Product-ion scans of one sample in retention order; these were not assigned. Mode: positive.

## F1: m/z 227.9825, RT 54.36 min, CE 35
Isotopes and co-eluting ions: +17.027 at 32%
ProductMz,rel. int.
186.905,1.000
191.184,0.042
209.064,0.150
210.144,0.159
211.151,0.062

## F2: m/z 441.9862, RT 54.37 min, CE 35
ProductMz,rel. int.
281.108,0.319
296.707,0.282
366.810,0.335
367.685,0.703
382.270,0.503
394.364,0.327
395.299,0.305
423.079,0.337
424.191,1.000
433.360,0.290

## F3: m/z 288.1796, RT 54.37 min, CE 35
ProductMz,rel. int.
148.986,0.208
167.078,0.217
175.113,0.186
177.116,0.128
216.844,0.167
225.007,0.135
228.161,0.159
253.030,0.419
270.284,0.533
270.938,1.000

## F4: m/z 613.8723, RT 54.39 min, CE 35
ProductMz,rel. int.
223.182,0.340
267.216,0.843
281.192,0.361
339.302,0.315
510.460,0.571
555.308,0.487
568.295,0.548
571.296,0.329
578.263,1.000
596.380,0.442

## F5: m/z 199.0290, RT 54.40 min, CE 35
ProductMz,rel. int.
68.947,0.483
80.943,0.539
82.918,1.000
93.046,0.547
95.046,0.526
97.004,0.956
106.973,0.582
111.027,0.634
121.067,0.516
157.799,0.620

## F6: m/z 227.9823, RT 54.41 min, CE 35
ProductMz,rel. int.
169.102,0.062
170.137,0.049
186.966,1.000
193.108,0.090
209.117,0.105
210.077,0.202
211.090,0.060

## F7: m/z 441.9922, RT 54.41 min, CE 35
ProductMz,rel. int.
195.117,0.577
353.309,0.399
360.937,0.344
383.282,0.401
385.901,0.903
396.104,0.586
401.307,0.512
423.408,0.987
424.243,1.000
425.228,0.501

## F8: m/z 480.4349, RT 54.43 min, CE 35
ProductMz,rel. int.
343.381,0.144
369.165,0.399
371.224,0.140
417.195,0.183
426.431,0.269
427.056,0.149
435.048,0.149
436.219,0.236
462.316,1.000
471.376,0.309

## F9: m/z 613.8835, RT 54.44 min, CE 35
ProductMz,rel. int.
238.967,0.295
289.107,0.422
424.824,0.345
450.808,1.000
469.439,0.857
470.058,0.345
509.165,0.641
555.188,0.526
568.440,0.732
577.660,0.424

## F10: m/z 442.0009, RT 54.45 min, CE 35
ProductMz,rel. int.
195.065,0.179
244.241,0.292
267.011,0.161
309.063,0.333
323.237,0.221
361.187,0.189
367.948,1.000
399.200,0.215
423.345,0.773
424.288,0.822

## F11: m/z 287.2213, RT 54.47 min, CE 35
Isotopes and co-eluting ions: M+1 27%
ProductMz,rel. int.
111.056,0.164
175.018,0.206
189.081,0.146
201.069,0.087
225.060,0.201
229.141,0.240
246.069,0.202
255.275,0.157
269.182,1.000
269.997,0.181

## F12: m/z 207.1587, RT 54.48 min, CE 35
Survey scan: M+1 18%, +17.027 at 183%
ProductMz,rel. int.
89.050,0.210
133.009,0.429
145.061,0.309
151.062,1.000
189.115,0.062

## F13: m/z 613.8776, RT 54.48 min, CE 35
ProductMz,rel. int.
253.277,1.000
281.101,0.313
441.290,0.511
454.326,0.484
535.621,0.366
570.166,0.285
576.907,0.388
578.145,0.286
593.738,0.531
596.528,0.452

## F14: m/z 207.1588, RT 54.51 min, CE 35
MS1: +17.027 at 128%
ProductMz,rel. int.
89.002,0.178
133.032,0.509
145.094,0.323
150.987,1.000
189.090,0.063

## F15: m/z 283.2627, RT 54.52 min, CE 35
ProductMz,rel. int.
94.944,0.223
107.027,0.124
109.011,0.202
121.075,0.140
123.060,0.124
135.026,0.288
149.138,0.217
163.142,0.113
241.899,0.114
265.139,1.000

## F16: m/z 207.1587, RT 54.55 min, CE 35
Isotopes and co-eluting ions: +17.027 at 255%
ProductMz,rel. int.
88.946,0.219
133.054,0.513
144.959,0.294
151.085,1.000
189.149,0.064

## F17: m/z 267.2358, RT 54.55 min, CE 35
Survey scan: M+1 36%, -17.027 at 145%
ProductMz,rel. int.
122.998,0.180
168.960,0.188
209.145,0.338
210.962,0.145
221.010,0.165
231.132,0.153
239.118,0.111
249.136,1.000
250.123,0.247
250.975,0.177

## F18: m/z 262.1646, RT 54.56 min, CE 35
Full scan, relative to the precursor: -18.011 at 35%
ProductMz,rel. int.
98.897,0.065
115.862,0.055
184.870,0.122
206.180,0.182
220.742,0.173
226.782,1.000
238.956,0.060
244.151,0.464
244.928,0.712
246.959,0.071

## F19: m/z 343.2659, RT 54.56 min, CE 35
ProductMz,rel. int.
324.783,0.146
325.399,1.000

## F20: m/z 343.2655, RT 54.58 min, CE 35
ProductMz,rel. int.
307.309,0.041
325.217,1.000

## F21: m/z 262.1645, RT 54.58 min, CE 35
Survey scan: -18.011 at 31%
ProductMz,rel. int.
115.936,0.174
184.989,0.272
202.943,0.123
206.083,0.226
220.913,0.121
226.172,0.522
226.926,1.000
244.001,0.634
244.977,0.896
247.180,0.303

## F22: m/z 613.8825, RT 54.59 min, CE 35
ProductMz,rel. int.
248.996,0.578
323.242,0.685
325.104,0.400
357.042,0.812
509.337,0.612
512.662,0.745
525.498,0.598
553.437,0.464
595.310,1.000
596.164,0.458

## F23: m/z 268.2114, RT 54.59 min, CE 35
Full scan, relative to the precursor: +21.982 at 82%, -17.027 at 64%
ProductMz,rel. int.
209.108,0.043
226.948,0.277
250.256,0.214
251.154,1.000

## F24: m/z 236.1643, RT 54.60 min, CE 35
ProductMz,rel. int.
151.036,0.082
166.004,1.000

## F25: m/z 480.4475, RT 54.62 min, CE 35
ProductMz,rel. int.
385.053,0.154
392.354,0.153
416.982,0.148
417.931,0.156
425.204,0.169
435.053,0.657
443.994,0.165
462.203,1.000
463.320,0.231
472.957,0.195

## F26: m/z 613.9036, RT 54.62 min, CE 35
ProductMz,rel. int.
235.278,0.634
248.777,0.803
376.203,0.800
519.376,0.699
552.320,1.000
567.778,0.706
569.198,0.596
571.765,0.658
595.312,0.656
596.269,0.835

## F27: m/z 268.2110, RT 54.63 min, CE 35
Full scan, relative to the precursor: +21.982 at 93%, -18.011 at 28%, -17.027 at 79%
ProductMz,rel. int.
226.936,0.146
250.074,0.221
251.173,1.000

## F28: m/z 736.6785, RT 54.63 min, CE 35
ProductMz,rel. int.
437.466,0.415
645.115,0.223
656.000,0.242
718.532,1.000
726.681,0.297

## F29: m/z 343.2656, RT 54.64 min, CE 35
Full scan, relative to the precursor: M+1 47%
ProductMz,rel. int.
307.162,0.054
325.239,1.000

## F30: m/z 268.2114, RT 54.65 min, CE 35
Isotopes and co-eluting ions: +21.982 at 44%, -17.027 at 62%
ProductMz,rel. int.
226.974,0.091
250.240,0.257
251.154,1.000
252.021,0.046

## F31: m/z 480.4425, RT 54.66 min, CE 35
ProductMz,rel. int.
349.429,0.331
378.316,0.451
417.012,0.244
423.316,0.280
425.678,0.385
426.717,0.434
436.061,0.239
438.953,0.811
462.143,1.000
463.174,0.495

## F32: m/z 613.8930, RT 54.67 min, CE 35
ProductMz,rel. int.
213.022,0.383
355.882,0.757
425.389,1.000
428.159,0.564
455.090,0.661
467.458,0.564
496.484,0.438
540.502,0.524
556.386,0.577
595.240,0.867

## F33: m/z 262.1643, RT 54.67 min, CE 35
ProductMz,rel. int.
187.006,0.142
201.975,0.150
202.879,0.233
206.040,0.183
215.957,0.204
221.031,0.251
226.048,0.170
226.783,1.000
239.078,0.104
244.971,0.528

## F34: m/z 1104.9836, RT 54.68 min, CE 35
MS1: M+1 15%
ProductMz,rel. int.
1086.892,1.000

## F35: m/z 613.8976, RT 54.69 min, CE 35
ProductMz,rel. int.
310.340,0.755
339.113,0.721
355.162,0.601
365.206,0.580
368.195,0.815
496.148,0.908
560.181,0.496
567.195,0.474
596.264,1.000
596.956,0.516

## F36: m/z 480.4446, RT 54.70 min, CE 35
ProductMz,rel. int.
240.802,0.156
321.152,0.374
393.186,0.436
402.282,0.206
406.004,0.333
427.015,0.158
444.509,0.395
455.221,0.186
462.401,1.000
463.215,0.763

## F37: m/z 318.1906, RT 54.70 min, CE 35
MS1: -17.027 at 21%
ProductMz,rel. int.
111.116,0.102
124.910,0.127
168.959,0.099
254.913,0.118
274.156,0.103
282.287,0.133
282.974,0.261
287.029,0.118
300.123,0.503
300.913,1.000

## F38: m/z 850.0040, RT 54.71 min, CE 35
ProductMz,rel. int.
462.400,0.304
574.955,0.109
768.347,0.256
773.837,0.271
828.855,0.203
831.252,0.336
831.999,0.255
833.519,0.281
837.738,1.000

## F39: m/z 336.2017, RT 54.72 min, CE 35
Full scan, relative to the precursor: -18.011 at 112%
ProductMz,rel. int.
114.996,0.369
123.081,0.486
169.089,0.226
172.946,0.178
251.066,0.348
261.211,0.542
295.138,0.317
301.065,0.346
318.111,1.000
318.945,0.763

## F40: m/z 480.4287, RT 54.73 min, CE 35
ProductMz,rel. int.
159.156,0.186
393.116,0.285
417.307,0.136
434.057,0.348
435.312,0.354
436.169,0.170
444.842,0.366
462.227,1.000
463.246,0.536
470.687,0.196

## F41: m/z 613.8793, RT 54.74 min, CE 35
ProductMz,rel. int.
442.452,0.499
455.010,0.483
500.220,1.000
511.708,0.386
528.160,0.459
539.246,0.408
555.022,0.482
559.499,0.893
578.373,0.644
596.028,0.771

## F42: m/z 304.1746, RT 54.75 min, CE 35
ProductMz,rel. int.
227.149,0.063
230.206,0.049
231.838,0.085
259.039,0.193
262.942,0.294
268.200,0.161
269.073,0.197
280.834,0.064
286.348,0.918
286.995,1.000

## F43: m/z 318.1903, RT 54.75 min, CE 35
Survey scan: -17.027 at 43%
ProductMz,rel. int.
123.056,0.077
188.945,0.090
242.935,0.082
254.876,0.138
258.167,0.079
269.204,0.185
283.076,0.358
286.823,0.165
300.151,0.585
300.915,1.000

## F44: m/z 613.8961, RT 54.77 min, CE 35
ProductMz,rel. int.
369.011,0.375
379.109,0.768
481.115,0.554
517.225,0.434
567.353,0.499
577.604,1.000
586.388,0.454
594.470,0.498
595.579,0.825
596.320,0.536

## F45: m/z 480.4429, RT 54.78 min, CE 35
ProductMz,rel. int.
168.969,0.413
203.245,0.309
283.307,0.271
420.797,0.347
429.079,0.293
438.171,0.258
438.950,0.311
444.927,0.960
462.492,0.831
463.177,1.000

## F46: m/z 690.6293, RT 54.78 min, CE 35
ProductMz,rel. int.
213.026,0.180
510.945,0.305
513.332,0.308
527.316,0.359
581.997,0.212
652.282,0.192
653.944,0.528
669.791,0.256
672.202,1.000
672.959,0.260

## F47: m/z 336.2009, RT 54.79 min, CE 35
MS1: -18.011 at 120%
ProductMz,rel. int.
114.946,0.109
122.968,0.123
139.123,0.090
168.888,0.209
249.105,0.123
251.178,0.233
294.909,0.318
301.068,0.324
318.139,1.000
318.971,0.788

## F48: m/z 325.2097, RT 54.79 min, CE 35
ProductMz,rel. int.
267.044,0.048
268.165,0.361
269.160,1.000
307.129,0.131

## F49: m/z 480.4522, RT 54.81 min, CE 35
ProductMz,rel. int.
342.301,0.144
383.682,0.263
390.100,0.278
394.973,0.222
422.236,0.136
436.522,0.373
444.225,0.167
445.401,0.208
462.519,1.000
463.199,0.305

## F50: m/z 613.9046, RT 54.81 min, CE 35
ProductMz,rel. int.
509.057,0.488
525.140,0.665
535.300,0.488
540.521,0.491
551.867,0.392
569.466,0.783
572.315,0.423
578.080,0.596
595.613,1.000
604.948,0.510

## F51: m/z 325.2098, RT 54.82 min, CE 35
ProductMz,rel. int.
213.145,0.040
268.156,0.534
269.151,1.000
307.066,0.084

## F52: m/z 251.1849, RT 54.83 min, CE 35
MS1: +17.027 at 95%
ProductMz,rel. int.
88.989,0.419
116.922,0.318
132.962,0.221
145.096,0.284
174.925,0.288
193.029,0.375
195.198,0.473
204.929,0.173
209.088,0.204
233.075,1.000

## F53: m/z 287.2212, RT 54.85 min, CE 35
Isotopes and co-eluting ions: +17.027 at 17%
ProductMz,rel. int.
163.155,0.128
174.903,0.156
197.051,0.091
203.242,0.114
211.067,0.111
223.112,0.089
259.275,0.175
269.059,1.000
269.980,0.245
277.940,0.092

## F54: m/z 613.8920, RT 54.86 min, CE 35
ProductMz,rel. int.
237.103,0.303
278.914,0.209
294.852,0.345
325.222,0.394
485.910,0.425
514.448,0.194
524.929,0.278
555.263,0.273
590.456,1.000
596.002,0.721

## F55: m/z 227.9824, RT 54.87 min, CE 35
ProductMz,rel. int.
169.128,0.062
170.068,0.065
175.066,0.050
186.936,1.000
209.082,0.103
210.062,0.170
211.166,0.070

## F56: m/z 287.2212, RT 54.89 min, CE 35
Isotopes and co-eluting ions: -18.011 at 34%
ProductMz,rel. int.
174.927,0.202
187.046,0.147
213.152,0.136
223.123,0.114
224.959,0.291
228.931,0.110
241.165,0.167
245.961,0.182
255.201,0.111
269.192,1.000

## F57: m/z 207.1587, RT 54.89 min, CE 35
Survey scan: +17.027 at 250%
ProductMz,rel. int.
89.012,0.243
132.996,0.559
144.978,0.340
151.070,1.000
189.016,0.096

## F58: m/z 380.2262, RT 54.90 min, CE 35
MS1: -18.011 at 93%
ProductMz,rel. int.
203.054,0.124
246.784,0.125
291.149,0.154
299.262,0.198
319.103,0.139
334.067,0.244
339.111,0.322
344.724,0.148
362.080,1.000
362.793,0.751

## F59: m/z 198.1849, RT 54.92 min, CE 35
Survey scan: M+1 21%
ProductMz,rel. int.
68.948,0.449
81.053,0.646
82.903,1.000
92.978,0.433
94.973,0.529
96.947,0.933
106.952,0.562
110.990,0.346
113.971,0.324
121.031,0.452

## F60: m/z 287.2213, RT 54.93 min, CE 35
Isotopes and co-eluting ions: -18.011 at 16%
ProductMz,rel. int.
162.972,0.096
174.986,0.356
215.118,0.117
224.994,0.185
229.088,0.104
241.072,0.175
251.292,0.094
255.142,0.128
269.184,1.000
270.147,0.168

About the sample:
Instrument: LTQ-FT (Thermo Fisher Scientific)
Sample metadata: a blank or control run
Title: LC-MS analysis of parsley
